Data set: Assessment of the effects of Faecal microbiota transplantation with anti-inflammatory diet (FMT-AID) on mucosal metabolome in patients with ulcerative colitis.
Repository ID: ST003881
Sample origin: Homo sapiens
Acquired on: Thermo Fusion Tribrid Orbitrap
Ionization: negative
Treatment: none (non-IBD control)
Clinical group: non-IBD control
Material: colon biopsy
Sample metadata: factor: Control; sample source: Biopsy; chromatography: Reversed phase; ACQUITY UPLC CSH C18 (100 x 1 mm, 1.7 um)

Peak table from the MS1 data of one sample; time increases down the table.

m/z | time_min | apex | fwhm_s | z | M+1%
472.2245 | 9.52 | 5.0e4 | 7 | - | -
504.3104 | 9.52 | 4.6e4 | 7 | - | -
105.0641 | 9.52 | 4.5e4 | 7 | - | -
199.8056 | 9.52 | 3.9e4 | 21 | - | -
195.9136 | 9.52 | 3.7e4 | 7 | - | -
307.1565 | 9.52 | 3.7e4 | 9 | - | -
375.2196 | 9.52 | 3.5e4 | 9 | - | -
197.9106 | 9.52 | 3.1e4 | 7 | - | -
328.9051 | 9.52 | 2.9e4 | 16 | - | -
102.9338 | 9.52 | 2.6e4 | 11 | - | -
338.2353 | 9.52 | 1.9e4 | 11 | - | -
194.9955 | 9.52 | 1.6e4 | 45 | - | -
132.9487 | 9.52 | 1.5e4 | 7 | - | -
253.1457 | 9.55 | 3.0e5 | 9 | - | -
207.1398 | 9.55 | 2.9e5 | 7 | - | -
365.0255 | 9.55 | 2.5e5 | 5 | - | -
420.2721 | 9.55 | 2.1e5 | 9 | - | -
315.1828 | 9.55 | 7.9e4 | 9 | - | -
215.1660 | 9.55 | 5.7e4 | 9 | - | -
211.1346 | 9.55 | 5.6e4 | 11 | - | -
331.1930 | 9.55 | 4.9e4 | 9 | - | -
96.9603 | 9.55 | 3.7e4 | 21 | - | -
163.0769 | 9.55 | 2.9e4 | 12 | - | -
357.0635 | 9.55 | 1.7e4 | 11 | - | -
235.9270 | 9.55 | 1.5e4 | 12 | - | -
255.0805 | 9.58 | 1.8e5 | 5 | - | -
473.2410 | 9.58 | 3.3e4 | 7 | - | -
311.1516 | 9.58 | 3.0e4 | 9 | - | -
155.8661 | 9.58 | 2.3e4 | 7 | - | -
220.1477 | 9.61 | 3.1e5 | 7 | - | -
329.1541 | 9.61 | 2.6e5 | 7 | - | -
210.0779 | 9.61 | 2.4e5 | 5 | - | -
195.1397 | 9.61 | 1.8e5 | 7 | - | -
343.0732 | 9.61 | 1.5e5 | 69 | - | -
393.1031 | 9.61 | 1.4e5 | 7 | - | -
377.1600 | 9.61 | 1.3e5 | 7 | - | -
356.1732 | 9.61 | 1.2e5 | 7 | - | -
377.2350 | 9.61 | 1.1e5 | 12 | 1 | 21
397.2610 | 9.61 | 6.8e4 | 16 | - | -
221.9475 | 9.61 | 5.4e4 | 25 | - | -
